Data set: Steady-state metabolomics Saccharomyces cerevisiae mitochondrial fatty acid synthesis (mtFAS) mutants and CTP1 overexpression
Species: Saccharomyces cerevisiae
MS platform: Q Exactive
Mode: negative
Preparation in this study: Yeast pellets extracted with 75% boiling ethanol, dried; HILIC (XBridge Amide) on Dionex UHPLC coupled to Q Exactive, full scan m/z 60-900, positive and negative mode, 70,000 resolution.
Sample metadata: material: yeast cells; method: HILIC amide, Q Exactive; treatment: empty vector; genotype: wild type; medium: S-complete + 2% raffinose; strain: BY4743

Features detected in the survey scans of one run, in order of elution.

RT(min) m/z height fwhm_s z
2.07 564.192 3.7e6 2 1
2.07 82.041 6.8e6 2 -
2.07 82.030 6.0e6 1 -
2.08 146.036 1.3e7 6 -
2.08 107.025 9.4e6 3 -
2.08 96.057 7.9e6 3 -
2.08 142.041 7.4e6 3 -
2.08 119.025 6.7e6 3 -
2.08 131.045 3.3e6 6 -
2.08 132.021 2.9e6 3 -
2.08 123.020 2.8e6 6 -
2.08 427.321 1.8e7 3 1
2.08 257.212 5.7e6 3 1
2.08 116.026 1.5e7 3 -
2.08 120.021 7.9e6 3 -
2.08 117.021 5.6e6 3 -
2.08 481.257 5.1e6 4 -
2.08 108.021 4.4e6 3 -
2.08 200.058 4.0e6 6 -
2.08 124.015 3.9e6 2 -
2.09 89.015 1.1e7 3 -
2.09 143.037 6.6e6 3 -
2.09 147.031 6.5e6 3 -
2.09 159.031 6.0e6 3 -
2.09 188.058 4.1e6 3 -
2.09 144.021 2.8e6 3 -
2.10 313.238 9.2e6 5 1
2.10 483.273 5.2e6 3 1
2.10 213.150 3.6e6 4 -
2.10 188.094 4.0e6 5 -
2.10 243.100 2.9e6 2 -
2.10 134.060 2.9e6 3 -
2.11 186.079 1.6e7 6 -
2.11 198.079 1.4e7 3 -
2.11 225.089 1.3e7 4 -
2.11 155.037 1.1e7 3 -
2.11 184.063 1.0e7 6 -
2.11 196.063 9.6e6 3 -
2.11 237.089 9.2e6 3 -
2.11 210.079 8.5e6 3 -
2.11 182.047 8.0e6 1 -
2.11 169.052 7.9e6 3 -
2.11 187.063 7.8e6 3 -
2.11 158.047 7.2e6 3 -
2.11 200.094 7.2e6 6 -
2.11 211.074 7.0e6 3 -
2.11 214.074 6.0e6 3 -
2.11 212.094 5.9e6 3 -
2.11 252.100 5.8e6 3 -
2.11 170.047 5.6e6 3 -
2.11 223.074 5.4e6 3 -
2.11 82.030 5.3e6 2 -
2.11 174.079 4.6e6 4 -
2.11 158.036 4.5e6 3 -
2.11 107.038 4.4e6 1 -
2.11 251.105 3.7e6 1 -
2.11 187.074 3.6e6 3 -
2.11 195.068 3.3e6 3 -
2.11 264.100 3.3e6 2 -
2.11 266.116 3.3e6 1 -
2.11 197.083 3.2e6 3 -
2.11 238.085 3.1e6 3 -
2.11 278.116 2.9e6 1 -
2.11 455.241 4.7e6 3 1
2.11 582.270 3.5e6 3 1
2.11 174.056 1.8e7 2 1
2.11 149.061 1.4e7 5 -
2.11 243.196 1.1e7 3 -
2.11 143.108 7.6e6 3 1
2.11 235.088 6.0e6 2 -
2.11 165.056 4.8e6 4 -
2.11 144.045 3.0e6 4 -
2.12 211.098 3.5e6 3 -
2.12 183.093 3.4e6 3 -
2.12 433.307 6.3e6 2 1
2.13 725.425 1.4e7 4 1
2.13 443.171 7.0e6 2 1
2.13 457.332 6.7e6 2 1
2.13 723.409 6.1e6 3 1
2.13 285.207 5.8e6 3 1
2.13 686.477 3.5e6 4 -
2.13 303.138 3.4e6 4 -
2.13 459.311 3.3e6 3 -
2.13 261.070 2.9e6 2 -
2.13 215.165 2.8e6 3 -
2.13 697.393 2.8e6 4 1
2.13 124.052 1.6e7 6 1
2.13 156.057 8.7e6 4 -
2.13 185.083 8.2e6 3 1
2.13 82.041 5.5e6 3 -
2.13 141.021 3.5e6 2 -
2.13 132.061 3.3e6 3 -
2.14 82.030 7.2e6 2 -
2.14 130.046 4.1e6 7 -
2.15 105.046 1.7e7 4 -
2.15 150.067 1.2e7 3 -
2.15 123.057 8.9e6 3 -
2.15 173.083 8.0e6 6 -
2.15 82.030 6.1e6 1 -
2.15 115.030 5.8e6 3 -
2.15 108.057 5.0e6 3 -
2.15 138.067 4.4e6 3 -
2.15 81.046 4.3e6 3 -
2.15 117.046 3.1e6 4 -
2.15 133.060 2.8e6 3 -
2.16 121.041 6.1e6 8 -
2.16 97.041 5.4e6 3 -
2.16 597.304 1.6e7 4 1
2.16 506.325 1.3e7 4 1
2.16 771.529 4.4e6 3 1
2.16 435.251 4.1e6 3 1
2.16 496.268 3.5e6 4 1
2.16 730.467 3.1e6 3 1
2.17 581.365 9.5e6 4 1
2.17 566.346 6.5e6 3 1
2.17 464.278 5.1e6 4 1
2.17 788.545 3.9e6 2 1
2.17 83.025 1.1e7 2 -
2.19 408.223 2.8e6 8 -
2.20 590.277 9.4e6 6 1
2.20 554.310 6.7e6 2 -
2.20 558.331 4.2e6 6 1
2.20 943.580 3.8e6 2 1
2.20 519.320 3.7e6 5 1
2.20 528.286 3.7e6 2 -
2.21 407.220 1.3e7 7 -
2.22 82.954 9.7e6 3 -
2.23 537.321 6.6e6 5 -
2.23 82.030 5.1e6 2 -
2.23 81.046 2.8e6 3 -
2.25 526.315 4.7e6 3 1
2.25 424.247 4.4e6 4 1
2.25 82.954 5.2e6 2 -
2.25 509.299 3.4e6 4 1
2.26 110.976 5.0e6 11 -
2.26 340.140 4.1e6 7 -
2.26 543.257 3.1e6 9 1
2.26 357.155 2.9e6 2 1
2.27 273.089 7.8e6 8 1
2.28 83.025 1.6e7 1 -
2.28 82.030 6.1e6 3 -
2.28 81.046 4.3e6 1 -
2.28 82.041 3.6e6 1 -
2.30 82.041 4.4e6 1 -
2.31 396.215 3.0e6 5 -
2.32 241.073 3.1e6 14 -
2.33 343.139 3.4e6 8 1
2.33 146.073 9.7e6 11 -
2.33 82.030 6.0e6 1 -
2.33 82.041 5.2e6 2 -
2.33 81.046 4.3e6 3 -
2.36 134.895 1.1e7 2 -
2.36 158.072 4.9e6 3 -
2.36 136.892 3.8e6 2 -
2.36 90.010 1.3e7 1 -
2.36 116.026 1.2e7 2 -
2.36 150.067 1.2e7 5 -
2.36 89.015 8.7e6 2 -
2.36 173.083 8.6e6 3 -
2.36 156.057 8.6e6 2 -
2.36 162.067 8.2e6 2 -
2.36 183.068 7.9e6 2 -
2.36 185.083 7.1e6 2 -
2.36 189.078 6.7e6 2 1
2.36 142.041 6.4e6 2 1
2.36 82.030 5.9e6 2 -
2.36 177.078 5.9e6 2 -
2.36 237.089 5.6e6 2 -
2.36 120.021 5.4e6 1 -
2.36 119.062 4.9e6 2 -
2.36 216.089 4.8e6 2 -
2.36 147.031 4.6e6 1 -
2.36 135.057 4.4e6 2 -
2.36 211.074 4.3e6 2 -
2.36 201.078 4.2e6 2 -
2.36 174.067 4.2e6 2 -
2.36 197.083 3.2e6 2 1
2.36 141.021 3.2e6 1 -
2.36 170.047 3.1e6 2 -
2.36 224.094 3.0e6 2 -
2.36 144.044 2.9e6 1 -
2.36 107.038 2.9e6 2 -
2.36 155.037 7.4e6 2 -
2.36 182.047 4.1e6 2 -
2.36 108.021 3.7e6 2 -
2.36 117.021 3.7e6 1 -
2.39 144.057 1.7e7 2 -
2.39 90.010 1.7e7 1 -
2.39 92.026 1.6e7 1 -
2.39 105.046 1.6e7 2 -
2.39 116.026 1.5e7 1 1
2.39 146.036 1.4e7 1 1
2.39 124.052 1.4e7 5 -
2.39 155.036 8.5e6 1 -
2.39 82.030 7.6e6 1 -
2.39 143.036 6.8e6 1 -
2.39 82.041 6.8e6 2 -
2.39 158.047 6.5e6 1 -
2.39 120.021 5.7e6 1 -
2.39 147.031 5.5e6 1 -
2.39 182.047 5.1e6 1 -
2.39 159.031 4.8e6 1 -
2.39 81.046 4.7e6 4 -
2.39 108.057 4.5e6 8 -
2.39 170.047 4.2e6 1 -
2.39 117.021 4.2e6 1 -
2.39 223.074 4.1e6 1 -
2.39 104.026 4.0e6 1 -
2.39 134.073 3.8e6 4 -
2.39 188.058 3.5e6 1 -
2.39 141.021 3.1e6 1 -
2.39 144.044 2.9e6 1 -
2.39 121.028 2.9e6 1 -
2.40 82.030 3.8e6 1 -
2.42 82.030 3.9e6 2 -
2.43 134.895 6.3e6 2 -
2.44 150.067 5.8e6 1 -
2.44 255.233 4.8e6 6 1
2.44 271.228 3.3e6 6 1
2.45 106.037 4.5e6 4 -
2.45 108.040 4.0e6 3 -
2.47 155.037 1.2e7 2 -
2.47 150.067 6.0e6 1 -
2.47 82.041 5.1e6 5 -
2.47 141.021 4.4e6 2 -
2.49 93.010 9.5e6 1 -
2.49 170.047 8.0e6 1 -
2.49 99.020 4.0e6 4 -
2.49 144.044 3.5e6 1 -
2.49 116.026 1.9e7 1 -
2.49 92.026 1.7e7 1 -
2.49 122.036 1.7e7 1 -
2.49 146.036 1.6e7 1 -
2.49 155.037 1.3e7 1 -
2.49 89.015 1.2e7 1 -
2.49 196.063 1.0e7 1 -
2.49 147.031 8.8e6 1 -
2.49 158.047 8.7e6 1 -
2.49 143.036 8.7e6 1 -
2.49 159.031 8.3e6 1 -
2.49 120.021 8.2e6 1 -
2.49 182.047 7.9e6 1 -
2.49 117.021 6.5e6 1 -
2.49 108.021 5.5e6 1 -
2.49 141.021 5.5e6 1 -
2.49 223.074 5.3e6 2 -
2.49 82.041 4.9e6 2 -
2.49 200.058 4.9e6 1 -
2.49 104.026 4.6e6 1 -
2.49 82.030 4.5e6 2 -
2.49 132.021 4.1e6 1 -
2.49 181.052 3.9e6 1 -
2.49 130.046 3.8e6 1 -
2.49 144.020 3.8e6 1 -
2.49 102.010 3.4e6 1 -
2.49 97.005 3.4e6 2 -
2.49 238.084 3.3e6 1 -
2.49 212.058 3.3e6 1 -
2.49 146.047 3.0e6 1 -
2.49 264.100 2.9e6 2 -
2.49 171.031 2.8e6 1 -
2.51 106.045 3.0e6 2 -
2.52 115.030 5.8e6 2 -
2.52 197.058 3.0e6 2 -
2.53 116.026 1.8e7 2 -
2.53 89.015 1.4e7 2 1
2.53 143.036 8.5e6 2 -
2.53 120.021 8.0e6 2 -
2.53 159.031 8.0e6 2 -
2.53 150.067 7.3e6 7 -
2.53 108.021 6.6e6 2 -
2.53 82.041 5.9e6 4 -
2.53 82.030 5.7e6 2 -
2.53 99.020 5.2e6 2 -
2.53 104.026 5.0e6 2 -
2.53 123.020 3.7e6 4 -
2.53 106.046 3.5e6 2 -
2.53 97.005 3.4e6 2 -
2.53 79.030 3.1e6 2 -
2.53 102.010 2.8e6 2 -
2.54 155.037 1.6e7 2 -
2.54 158.047 1.1e7 2 -
2.54 147.031 9.0e6 2 -
2.54 170.047 8.7e6 2 -
2.54 117.021 6.5e6 2 -
2.54 141.021 6.3e6 2 -
2.54 144.020 3.8e6 2 -
2.54 235.074 3.0e6 2 -
2.54 209.058 2.9e6 2 -
2.54 186.042 2.9e6 2 -
2.54 81.046 3.4e6 3 -
2.54 108.057 3.6e6 12 -
2.55 134.047 3.3e6 2 -
2.56 116.026 1.9e7 2 1
2.56 146.036 1.9e7 2 1
2.56 122.036 1.9e7 2 -
2.56 147.067 1.6e7 9 1
2.56 89.015 1.3e7 2 -
2.56 155.037 1.2e7 2 -
2.56 158.047 1.0e7 2 -
2.56 182.047 9.4e6 2 -
2.56 147.031 9.4e6 2 -
2.56 149.047 9.2e6 2 -
2.56 120.021 9.0e6 2 -
2.56 143.036 7.8e6 2 -
2.56 108.021 7.7e6 2 -
2.56 159.031 7.7e6 2 -
2.56 117.021 7.5e6 2 -
2.56 170.047 7.0e6 2 -
2.56 141.021 5.7e6 2 -
2.56 223.074 5.2e6 2 -
2.56 200.058 5.0e6 2 1
2.56 164.047 4.9e6 4 -
2.56 135.031 4.8e6 2 -
2.56 187.074 4.7e6 2 -
2.56 132.021 4.6e6 2 -
2.56 97.005 4.3e6 1 -
2.56 111.020 4.1e6 2 -
2.56 144.044 3.9e6 2 -
2.56 130.046 3.8e6 2 -
2.56 148.063 3.7e6 16 -
2.56 158.055 3.5e6 2 -
2.56 124.015 3.3e6 2 -
2.56 238.085 3.3e6 2 -
2.56 144.020 3.1e6 2 -
2.56 195.068 3.1e6 2 -
2.56 173.066 2.9e6 2 -
2.56 119.037 2.8e6 2 -
2.57 251.105 3.1e6 4 -
2.57 82.041 5.0e6 2 -
2.57 82.030 4.0e6 3 -
2.57 212.058 3.3e6 2 -
2.59 134.047 4.5e6 2 -
2.60 155.037 1.8e7 1 -
2.60 182.047 1.1e7 1 1
2.60 117.021 8.2e6 2 -
2.60 141.021 8.0e6 1 -
2.60 144.020 4.5e6 1 -
2.60 118.005 4.5e6 1 -
2.60 197.058 4.0e6 2 -
2.60 145.016 3.8e6 1 -
2.60 235.074 3.2e6 2 -
2.60 198.042 3.1e6 2 -
2.61 106.045 4.4e6 2 -
2.63 354.088 1.5e7 2 1
2.63 134.047 5.1e6 2 -
2.63 310.098 3.2e6 2 -
2.63 116.929 1.4e7 8 -
2.64 97.005 3.6e6 7 -
2.64 159.031 9.8e6 5 -
2.64 108.040 6.5e6 5 -
2.64 132.040 4.4e6 1 -
2.64 186.042 2.9e6 3 -
2.65 155.037 1.0e7 4 -
2.65 82.041 3.3e6 4 -
2.65 106.045 6.6e6 3 -
2.66 213.089 1.7e7 5 -
2.66 252.100 9.1e6 3 -
2.66 146.047 3.9e6 7 -
2.66 251.105 3.4e6 2 -
2.66 279.111 3.2e6 3 -
2.66 249.089 2.9e6 3 -
2.68 134.047 5.1e6 2 -
2.69 134.060 5.0e6 10 -
2.69 150.067 2.9e6 2 -
2.70 155.037 1.4e7 1 -
2.70 147.031 1.0e7 5 1
2.70 182.047 9.9e6 5 1
2.70 170.047 8.8e6 2 -
2.70 117.021 7.4e6 5 -
2.70 141.021 5.7e6 2 -
2.70 238.085 4.5e6 5 -
2.70 174.042 3.3e6 9 -
2.70 156.032 3.1e6 1 -
2.71 165.056 5.1e6 5 -
2.71 113.061 4.4e6 10 -
2.71 315.254 4.3e6 3 1
2.71 101.000 3.9e6 2 -
2.71 87.009 7.1e6 3 -
2.71 469.257 4.4e6 2 1
2.71 128.018 3.1e6 4 -
2.72 82.041 4.1e6 2 -
2.72 116.051 2.9e6 3 -
2.72 82.030 2.9e6 2 -
2.73 327.076 4.6e6 1 -
2.73 355.110 3.7e6 1 -
2.73 102.010 3.5e6 1 -
2.73 333.111 1.1e7 3 1
2.74 291.100 1.8e7 2 1
2.74 241.073 1.2e7 2 1
2.74 134.047 8.4e6 3 -
2.74 450.262 6.3e6 8 -
2.74 101.025 4.2e6 4 -
2.74 277.122 4.1e6 3 -
2.74 150.067 5.6e6 2 -
2.75 141.021 5.1e6 1 -
2.75 144.020 4.7e6 1 -
2.76 134.895 1.3e7 1 -
2.76 136.892 3.5e6 2 -
2.76 340.140 8.6e6 3 -
